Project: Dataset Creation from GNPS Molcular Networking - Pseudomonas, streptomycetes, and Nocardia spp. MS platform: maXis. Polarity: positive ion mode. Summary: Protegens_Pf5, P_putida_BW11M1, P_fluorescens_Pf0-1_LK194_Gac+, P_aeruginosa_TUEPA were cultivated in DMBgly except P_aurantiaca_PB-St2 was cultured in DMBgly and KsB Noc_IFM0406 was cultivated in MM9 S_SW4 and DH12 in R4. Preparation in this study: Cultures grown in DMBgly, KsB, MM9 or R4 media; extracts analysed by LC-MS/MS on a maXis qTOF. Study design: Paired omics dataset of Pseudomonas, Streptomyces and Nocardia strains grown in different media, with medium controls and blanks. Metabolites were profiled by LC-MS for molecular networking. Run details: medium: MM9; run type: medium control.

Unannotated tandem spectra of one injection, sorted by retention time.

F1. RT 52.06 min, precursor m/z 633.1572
M/Z: 223.064 224.065 225.061 285.011 287.007 299.062 301.059 355.070 356.072 357.069 358.069 359.068 361.028 633.151
height: 89 48 66 73 53 50 63 117 123 252 109 53 54 1000

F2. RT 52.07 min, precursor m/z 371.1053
M/Z: 73.047 266.999 285.010 299.060 368.426 369.260 369.297 369.430
height: 226 74 279 76 1000 51 197 285

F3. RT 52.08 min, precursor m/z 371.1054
M/Z: 73.047 91.057 266.999 268.997 283.263 285.010 286.009 287.006 299.064 368.387 368.425 369.265 369.296 369.429
height: 492 83 136 45 61 354 108 67 70 43 1000 52 215 398

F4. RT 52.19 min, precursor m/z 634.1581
M/Z: 73.047 223.064 224.065 225.062 286.010 287.008 301.061 355.070 356.071 357.069 358.069 359.067 361.027 634.152
height: 25 29 21 30 17 30 22 32 53 117 85 45 22 1000

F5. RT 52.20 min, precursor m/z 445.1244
M/Z: 73.047 149.043 207.033 225.044 226.045 324.988 341.018 342.019 342.996 359.029 360.027 361.028 443.297 443.334
height: 324 67 49 144 59 96 120 73 114 285 143 64 106 1000

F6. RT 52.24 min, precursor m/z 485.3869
M/Z: 89.060 116.053 229.973 265.081 375.007 377.210 447.289 448.289 482.354 482.382 483.312 483.328 483.367 485.382
height: 8 10 8 21 9 8 37 9 9 12 10 11 31 1000

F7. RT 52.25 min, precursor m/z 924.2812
M/Z: 223.064 281.051 299.062 341.018 355.070 356.071 357.069 359.029 371.102 372.102 429.089 430.090 431.088 445.121
height: 92 103 177 126 1000 337 208 230 399 111 387 161 102 92

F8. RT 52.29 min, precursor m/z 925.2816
M/Z: 223.064 281.051 299.062 341.019 355.070 356.071 357.069 359.029 371.102 372.102 429.089 430.090 431.088 445.121
height: 105 108 174 132 1000 344 203 249 364 132 374 177 111 111

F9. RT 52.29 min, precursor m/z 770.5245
M/Z: 59.049 73.028 81.031 85.065 89.061 99.081 103.075 117.092 505.334 549.362 633.150 634.150 665.448 770.518
height: 601 543 623 581 602 760 845 893 634 606 1000 765 682 869

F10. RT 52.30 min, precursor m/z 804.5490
M/Z: 81.031 99.080 103.075 115.075 117.091 186.124 433.278 447.293 491.320 505.333 549.361 607.403 651.430 665.446
height: 731 789 779 643 1000 611 655 734 680 630 781 760 672 665

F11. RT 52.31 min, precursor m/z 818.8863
M/Z: 81.031 99.081 101.060 103.076 115.076 117.091 233.176 433.280 491.320 549.363 593.389 709.472 753.499 818.881
height: 734 827 648 1000 445 908 460 479 565 558 531 545 481 496

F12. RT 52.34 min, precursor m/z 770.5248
M/Z: 73.028 81.031 89.060 99.081 101.060 103.076 115.076 117.091 433.277 491.318 549.360 607.404 679.463 770.517
height: 486 720 497 607 451 632 512 796 418 467 578 441 447 1000

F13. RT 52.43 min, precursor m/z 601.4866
M/Z: 74.096 89.061 193.050 199.090 217.082 233.042 301.142 345.169 485.360 493.187 599.316 599.414 599.445 601.481
height: 21 33 37 21 18 41 22 25 56 45 19 44 19 1000

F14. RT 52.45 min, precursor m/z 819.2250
M/Z: 73.028 87.044 89.060 99.081 101.060 103.076 115.076 117.091 186.125 433.277 447.294 491.318 607.404 819.217
height: 458 538 557 573 436 662 660 873 468 492 509 558 567 1000

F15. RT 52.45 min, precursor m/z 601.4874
M/Z: 89.059 101.072 193.049 239.149 309.278 345.168 349.198 486.361 493.187 494.183 599.414 599.456 599.489 601.481
height: 22 30 32 24 18 21 30 27 29 20 46 30 28 1000

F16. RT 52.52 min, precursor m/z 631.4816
M/Z: 73.047 223.064 224.063 225.062 266.999 285.009 299.062 300.061 355.070 356.071 357.068 359.030 429.088 631.477
height: 60 162 62 47 44 90 129 65 287 174 144 56 46 1000

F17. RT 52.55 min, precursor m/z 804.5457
M/Z: 81.031 89.060 99.081 103.076 115.076 117.091 233.176 389.252 433.278 447.293 491.320 549.363 607.405 665.445
height: 828 534 805 612 654 1000 668 631 552 543 633 582 677 533

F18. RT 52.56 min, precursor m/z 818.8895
M/Z: 81.031 87.080 89.060 99.081 101.060 103.075 115.075 117.091 233.174 243.159 491.320 651.430 665.447 818.883
height: 555 543 444 827 775 632 607 1000 442 454 642 693 470 954

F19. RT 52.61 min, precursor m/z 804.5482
M/Z: 81.031 99.081 101.060 103.076 115.076 117.091 219.159 433.276 491.321 549.362 593.387 607.404 723.487 767.514
height: 499 574 530 1000 469 785 457 640 466 543 491 510 492 561

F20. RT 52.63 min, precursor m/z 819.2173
M/Z: 89.060 99.081 101.060 103.075 117.091 147.102 186.124 208.136 233.174 433.279 491.318 651.429 665.445 819.216
height: 380 512 441 711 779 428 440 446 366 510 429 379 541 1000

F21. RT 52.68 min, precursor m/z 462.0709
M/Z: 89.061 205.133 224.127 236.022 247.926 249.924 257.922 272.940 279.900 297.279 459.257 459.319 459.350 460.322
height: 157 129 141 148 1000 394 201 172 294 149 164 337 116 374

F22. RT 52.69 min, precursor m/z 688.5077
M/Z: 211.094 227.127 249.109 397.223 398.228 415.234 416.238 437.216 438.220 483.369 484.373 505.351 506.354 653.462
height: 280 675 64 403 114 261 61 553 57 396 153 1000 105 78

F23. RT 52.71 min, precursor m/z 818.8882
M/Z: 73.028 87.080 89.060 99.081 103.076 115.076 117.091 201.129 208.137 447.292 491.319 607.404 665.446 818.880
height: 593 640 759 633 801 582 1000 540 545 532 596 871 533 824

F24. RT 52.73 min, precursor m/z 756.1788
M/Z: 59.049 73.028 81.031 89.060 99.080 103.076 117.091 419.262 433.278 447.293 477.306 491.320 563.380 607.403
height: 504 508 920 591 497 624 1000 506 525 534 539 911 514 664

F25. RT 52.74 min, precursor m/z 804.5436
M/Z: 81.031 99.081 103.076 117.091 186.124 208.137 447.294 491.320 505.335 549.361 593.385 607.402 665.448 723.487
height: 497 819 807 1000 562 622 648 594 691 676 643 559 544 553

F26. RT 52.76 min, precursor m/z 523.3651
M/Z: 89.059 95.085 101.072 211.095 233.073 270.317 446.264 447.263 448.256 457.328 480.288 521.391 521.421 523.361
height: 115 67 115 208 58 87 57 67 161 59 67 92 63 1000

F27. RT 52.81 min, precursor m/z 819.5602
M/Z: 99.081 101.060 103.075 115.075 117.091 129.091 161.118 186.124 607.402 651.431 665.445 709.473 767.514 819.550
height: 501 505 742 547 933 491 518 457 532 463 543 453 513 1000

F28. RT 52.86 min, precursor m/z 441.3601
M/Z: 189.015 223.094 245.123 253.064 273.169 301.147 311.225 315.120 399.313 439.207 439.275 439.299 439.340 441.355
height: 7 9 7 7 8 8 7 7 7 8 7 9 62 1000

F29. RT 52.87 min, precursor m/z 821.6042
M/Z: 59.049 81.031 87.044 89.060 99.080 103.076 117.092 491.320 651.430 709.474 818.883 819.214 819.551 821.597
height: 64 78 62 60 61 68 67 90 66 69 68 74 88 1000

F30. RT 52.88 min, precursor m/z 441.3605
M/Z: 89.060 101.059 101.070 116.053 237.110 255.232 374.238 399.287 438.331 438.361 439.227 439.271 439.344 441.356
height: 13 9 9 8 8 8 8 11 8 8 11 9 28 1000

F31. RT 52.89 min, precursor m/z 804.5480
M/Z: 81.031 87.044 89.060 99.081 103.075 115.075 117.091 233.175 433.277 491.320 607.403 651.429 709.472 804.541
height: 730 562 565 897 801 599 1000 547 776 803 512 513 594 736

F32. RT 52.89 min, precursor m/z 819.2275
M/Z: 73.028 81.031 89.059 99.080 101.060 103.075 117.091 389.250 433.277 549.363 593.386 607.401 709.471 819.216
height: 493 511 606 577 510 786 803 532 426 464 477 433 474 1000

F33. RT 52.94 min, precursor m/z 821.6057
M/Z: 87.043 89.060 103.076 117.091 331.209 433.277 447.294 549.362 607.405 665.446 818.882 819.212 819.552 821.597
height: 39 49 34 77 38 36 33 53 34 44 40 39 57 1000

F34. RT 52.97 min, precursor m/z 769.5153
M/Z: 73.029 81.031 87.044 89.060 99.080 103.075 117.091 389.251 433.279 491.321 505.335 665.443 767.514 769.508
height: 224 335 268 323 208 258 243 205 229 245 266 262 226 1000

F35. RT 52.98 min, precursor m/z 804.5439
M/Z: 81.031 87.080 99.081 103.076 115.076 117.091 433.278 447.290 563.378 593.387 607.403 651.427 723.488 804.540
height: 681 696 708 861 634 1000 580 617 645 660 772 795 548 587

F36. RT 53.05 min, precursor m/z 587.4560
M/Z: 101.069 115.086 191.033 250.176 283.266 433.337 449.359 521.350 521.376 585.404 585.434 585.454 585.498 587.449
height: 16 16 19 23 38 20 27 19 20 23 19 24 17 1000

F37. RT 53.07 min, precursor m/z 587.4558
M/Z: 74.096 86.096 199.129 219.060 250.179 269.246 283.264 284.270 475.341 584.426 585.397 585.425 585.477 587.451
height: 22 18 25 18 17 33 24 19 16 17 43 52 24 1000

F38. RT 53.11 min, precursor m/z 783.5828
M/Z: 393.298 394.301 395.306 413.267 414.270
height: 1000 326 46 483 125

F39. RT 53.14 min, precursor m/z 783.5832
M/Z: 393.298 394.301 395.305 413.267 414.270
height: 1000 258 42 540 124

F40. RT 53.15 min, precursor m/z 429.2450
M/Z: 147.062 260.034 301.139 301.158 311.295 389.211 393.293 426.287 426.327 427.243 427.276 427.305 427.338 429.245
height: 128 121 166 121 121 148 182 155 157 264 189 481 1000 285

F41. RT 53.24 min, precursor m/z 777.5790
M/Z: 393.298 394.301 413.267 414.270 777.571
height: 1000 106 490 61 194

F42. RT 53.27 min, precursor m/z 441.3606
M/Z: 74.096 439.341 441.356
height: 14 10 1000

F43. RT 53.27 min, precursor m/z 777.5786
M/Z: 393.298 394.301 413.267 414.270 777.571
height: 1000 122 525 58 403

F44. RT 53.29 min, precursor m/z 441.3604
M/Z: 74.096 441.356
height: 14 1000

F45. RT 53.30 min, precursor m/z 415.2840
M/Z: 62.982 74.096 116.052 171.006 189.016 191.029 287.230 301.142 302.147 303.149 413.183 413.268 413.324 415.280
height: 19 23 22 33 238 64 22 474 87 38 31 340 453 1000

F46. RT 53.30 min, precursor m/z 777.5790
M/Z: 81.032 117.091 355.071 393.298 394.301 413.267 414.270 777.571
height: 43 69 51 1000 92 481 54 851

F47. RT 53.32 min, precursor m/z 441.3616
M/Z: 74.097 217.105 439.336 441.356
height: 6 6 7 1000

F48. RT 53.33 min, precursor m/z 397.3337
M/Z: 116.055 185.052 223.094 229.971 358.977 375.003 376.006 377.000 378.004 384.999 395.242 395.305 395.351 397.330
height: 19 31 23 32 22 250 68 62 41 37 21 23 27 1000

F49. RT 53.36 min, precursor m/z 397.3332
M/Z: 116.053 185.051 311.296 355.211 375.003 376.005 377.002 378.002 384.995 394.299 394.347 395.241 395.305 397.329
height: 55 35 36 27 225 35 50 42 26 19 18 22 29 1000

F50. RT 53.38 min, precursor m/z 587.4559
M/Z: 99.117 101.070 194.116 253.142 275.107 283.264 305.178 311.295 415.277 585.378 585.404 585.436 585.474 587.450
height: 5 6 8 6 7 11 8 6 8 6 8 6 9 1000

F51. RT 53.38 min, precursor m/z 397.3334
M/Z: 74.097 116.054 183.034 311.295 356.994 358.980 375.003 376.013 377.001 378.004 385.000 395.205 395.298 397.329
height: 26 37 21 34 21 34 203 25 83 28 38 29 35 1000

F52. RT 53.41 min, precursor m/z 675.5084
M/Z: 89.060 101.060 219.059 227.130 299.063 309.281 357.071 415.032 473.310 607.397 673.388 673.434 673.488 675.503
height: 22 21 21 33 51 25 20 20 22 21 21 29 42 1000

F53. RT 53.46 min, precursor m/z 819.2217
M/Z: 87.045 89.060 99.081 103.076 115.076 117.091 129.091 491.322 549.362 593.389 607.402 651.429 817.568 819.218
height: 567 728 570 1000 690 663 602 605 591 590 500 607 946 845

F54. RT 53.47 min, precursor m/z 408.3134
M/Z: 74.096 81.018 94.027 186.093 192.136 206.152 248.162 250.178 296.201 297.205 298.217 299.221 338.247 366.245
height: 73 290 91 80 50 50 54 426 153 52 1000 226 71 49

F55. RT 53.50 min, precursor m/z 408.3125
M/Z: 72.081 81.019 94.027 186.091 192.134 206.153 237.109 250.178 296.202 297.206 298.217 299.222 366.244 391.226
height: 65 311 106 92 57 143 55 423 171 77 1000 218 65 99

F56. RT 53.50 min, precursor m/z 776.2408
M/Z: 223.064 281.051 299.062 341.018 355.070 356.072 357.069 359.029 360.030 371.102 372.102 429.089 430.090 773.536
height: 242 146 336 168 1000 303 259 288 100 194 86 166 101 143

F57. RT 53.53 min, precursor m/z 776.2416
M/Z: 223.064 281.051 299.062 300.062 341.018 355.070 356.071 357.068 359.029 360.029 371.101 372.103 429.090 773.541
height: 234 234 356 94 171 1000 386 218 300 110 258 101 203 157

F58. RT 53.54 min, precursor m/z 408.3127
M/Z: 81.019 94.027 122.057 178.119 192.136 206.152 221.175 250.178 251.180 266.175 296.201 298.216 299.223 335.164
height: 763 234 94 243 166 200 145 682 157 110 233 1000 222 84

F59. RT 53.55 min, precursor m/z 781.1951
M/Z: 223.064 299.061 300.063 355.071 356.071 357.068 358.067 359.029 360.030 361.026 777.572 778.574 779.578 781.190
height: 100 60 89 178 196 239 86 76 67 72 73 270 120 1000

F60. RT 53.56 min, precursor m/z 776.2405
M/Z: 223.064 281.052 285.009 299.062 341.019 355.070 356.071 357.069 359.029 360.029 371.101 429.089 773.540 774.542
height: 172 145 86 269 115 1000 323 158 266 86 207 196 126 88

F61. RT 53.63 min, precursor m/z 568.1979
M/Z: 223.064 237.080 238.081 239.077 267.000 281.051 285.009 299.062 300.063 301.059 355.070 356.072 357.069 359.029
height: 456 1000 300 128 134 321 361 911 272 143 851 344 135 129

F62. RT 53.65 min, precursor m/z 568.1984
M/Z: 73.047 223.064 225.043 237.080 238.081 239.077 267.000 281.052 285.010 299.063 300.063 355.070 356.070 359.027
height: 183 419 172 1000 204 117 121 247 456 881 223 820 278 131

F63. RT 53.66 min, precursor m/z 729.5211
M/Z: 85.102 87.044 89.060 233.173 257.247 301.211 309.280 310.284 329.171 337.108 449.298 477.317 727.493 729.513
height: 30 33 57 25 30 30 52 31 26 33 29 42 28 1000

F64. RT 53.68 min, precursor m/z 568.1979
M/Z: 73.047 223.064 225.044 237.080 238.080 266.999 281.051 285.010 299.062 300.063 301.060 355.070 356.070 359.030
height: 202 367 186 976 208 110 351 360 1000 322 155 866 227 120

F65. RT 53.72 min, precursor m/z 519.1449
M/Z: 73.047 130.159 221.084 223.064 225.044 236.163 281.053 282.054 299.062 300.063 301.063 344.978 399.308 517.372
height: 87 58 75 54 60 62 84 50 438 109 67 167 73 1000

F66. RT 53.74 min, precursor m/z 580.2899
M/Z: 371.306 384.327 408.300 412.334 413.336 448.307 476.307 478.302 480.255 482.254 484.285 512.282 514.280 578.372
height: 280 312 206 787 216 389 514 214 321 217 333 1000 511 206

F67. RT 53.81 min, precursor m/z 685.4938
M/Z: 73.028 74.096 87.080 89.059 101.072 227.128 249.166 309.278 310.286 483.371 553.344 683.390 683.428 685.487
height: 12 11 8 14 15 21 8 16 10 11 10 10 10 1000

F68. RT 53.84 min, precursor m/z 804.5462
M/Z: 81.031 89.060 99.080 103.075 117.092 433.277 447.291 491.322 505.334 535.345 549.363 607.405 651.430 709.474
height: 874 930 699 795 845 843 727 795 822 812 931 1000 781 688

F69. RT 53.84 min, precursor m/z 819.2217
M/Z: 87.044 99.081 101.059 103.075 117.092 201.131 375.234 477.304 505.335 535.345 607.402 651.429 665.447 819.211
height: 602 781 555 1000 970 598 626 577 713 626 575 531 558 654

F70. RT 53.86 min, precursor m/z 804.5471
M/Z: 81.031 87.044 99.081 103.076 115.076 117.091 389.251 433.277 505.335 549.361 607.403 651.427 665.448 804.537
height: 426 532 787 708 425 1000 417 460 419 576 669 504 512 448

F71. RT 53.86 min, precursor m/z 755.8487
M/Z: 81.032 89.059 99.080 103.076 117.091 208.138 375.235 389.249 433.277 447.292 549.361 563.375 607.406 665.444
height: 883 671 773 739 1000 905 826 712 794 981 750 576 669 704

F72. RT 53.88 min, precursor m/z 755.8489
M/Z: 81.032 87.044 89.059 99.080 101.059 117.092 233.175 389.250 433.279 447.292 491.318 505.335 549.362 665.449
height: 962 1000 757 911 819 817 757 723 759 817 924 828 768 772

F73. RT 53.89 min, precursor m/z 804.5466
M/Z: 99.081 103.075 117.091 147.101 389.251 433.277 491.321 505.334 549.360 593.389 607.403 651.429 665.444 804.542
height: 710 694 842 625 623 626 681 772 1000 673 884 887 726 645

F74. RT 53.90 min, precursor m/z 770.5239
M/Z: 81.031 87.044 89.060 99.080 103.075 117.091 186.124 233.174 389.248 447.290 491.321 607.402 651.428 665.446
height: 748 1000 746 622 561 593 506 541 530 726 587 506 492 528

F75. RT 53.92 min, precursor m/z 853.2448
M/Z: 99.080 103.076 117.091 161.117 208.137 355.070 356.071 371.100 372.102 373.099 491.320 549.361 593.387 651.432
height: 663 614 945 670 604 1000 676 822 516 534 522 557 622 700

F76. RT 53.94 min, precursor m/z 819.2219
M/Z: 73.028 81.031 89.060 99.081 103.075 115.075 117.091 219.160 433.277 491.321 607.405 651.427 709.471 819.217
height: 579 764 662 807 981 633 1000 613 913 625 784 739 570 684

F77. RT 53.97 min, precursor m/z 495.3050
M/Z: 74.096 99.115 115.088 133.084 363.174 385.155 421.833 429.295 441.217 492.375 492.454 493.308 493.355 495.300
height: 21 22 22 21 21 24 21 36 38 24 23 22 23 1000

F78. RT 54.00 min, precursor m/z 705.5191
M/Z: 81.032 89.060 99.080 101.071 389.252 433.280 447.293 449.287 477.304 505.331 549.360 621.424 703.545 705.513
height: 31 29 34 31 36 31 29 29 34 26 30 26 27 1000

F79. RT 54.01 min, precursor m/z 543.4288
M/Z: 69.044 74.096 89.059 289.125 301.137 361.195 429.254 507.301 541.411 541.454 543.424
height: 7 167 7 7 7 8 9 26 14 17 1000

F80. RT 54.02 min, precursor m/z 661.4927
M/Z: 81.032 89.058 227.127 309.278 311.291 375.242 407.208 408.205 549.367 551.327 659.434 659.465 659.533 661.487
height: 24 24 29 42 20 19 25 21 24 19 32 39 20 1000

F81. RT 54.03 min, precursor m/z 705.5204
M/Z: 81.031 117.092 313.200 331.209 389.251 433.279 447.293 491.317 505.333 535.344 563.375 607.401 703.496 705.515
height: 41 46 33 34 43 34 35 32 47 37 42 37 41 1000

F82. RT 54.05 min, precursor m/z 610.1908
M/Z: 73.047 89.060 221.085 239.096 267.000 285.010 286.010 299.062 355.071 356.071 357.068 415.037 607.527 608.533
height: 196 131 311 322 138 432 117 417 1000 375 267 140 154 124

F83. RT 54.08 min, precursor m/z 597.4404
M/Z: 74.097 89.059 101.070 130.160 361.195 417.258 594.413 595.316 595.349 595.384 595.420 595.449 595.521 597.435
height: 16 15 17 16 30 23 17 16 16 28 17 13 14 1000

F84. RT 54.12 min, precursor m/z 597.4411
M/Z: 73.065 101.071 233.074 239.148 310.283 315.186 361.192 417.254 485.363 497.275 594.412 595.381 595.404 597.434
height: 17 8 6 7 8 6 11 7 7 6 8 7 7 1000

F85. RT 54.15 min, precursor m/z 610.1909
M/Z: 73.046 221.085 239.095 267.000 281.051 285.010 299.062 300.063 355.071 356.071 357.068 400.986 415.038 607.530
height: 191 263 396 165 101 424 370 98 1000 371 245 95 92 100

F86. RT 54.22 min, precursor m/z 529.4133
M/Z: 74.097 416.282 471.328 526.382 527.358 527.390 527.432 529.408
height: 17 6 7 6 8 54 7 1000

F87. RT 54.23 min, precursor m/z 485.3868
M/Z: 74.097 116.053 301.213 319.137 375.006 377.187 447.280 483.305 483.332 483.366 483.400 485.382
height: 6 14 5 7 5 7 6 6 7 95 6 1000

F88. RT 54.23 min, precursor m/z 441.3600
M/Z: 74.096 101.070 251.163 307.153 313.234 439.229 439.318 439.341 441.356
height: 11 5 5 6 6 5 8 20 1000

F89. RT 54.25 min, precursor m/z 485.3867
M/Z: 194.114 358.981 375.004 415.278 483.367 485.382
height: 5 5 8 9 104 1000

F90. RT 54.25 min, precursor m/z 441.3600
M/Z: 101.071 279.899 315.117 439.316 439.339 441.355
height: 5 5 7 5 28 1000

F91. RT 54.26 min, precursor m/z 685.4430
M/Z: 89.059 101.070 103.075 117.089 169.194 227.129 295.150 355.070 413.264 413.291 523.475 619.522 683.569 685.436
height: 59 36 49 56 45 29 31 32 33 25 37 30 28 1000
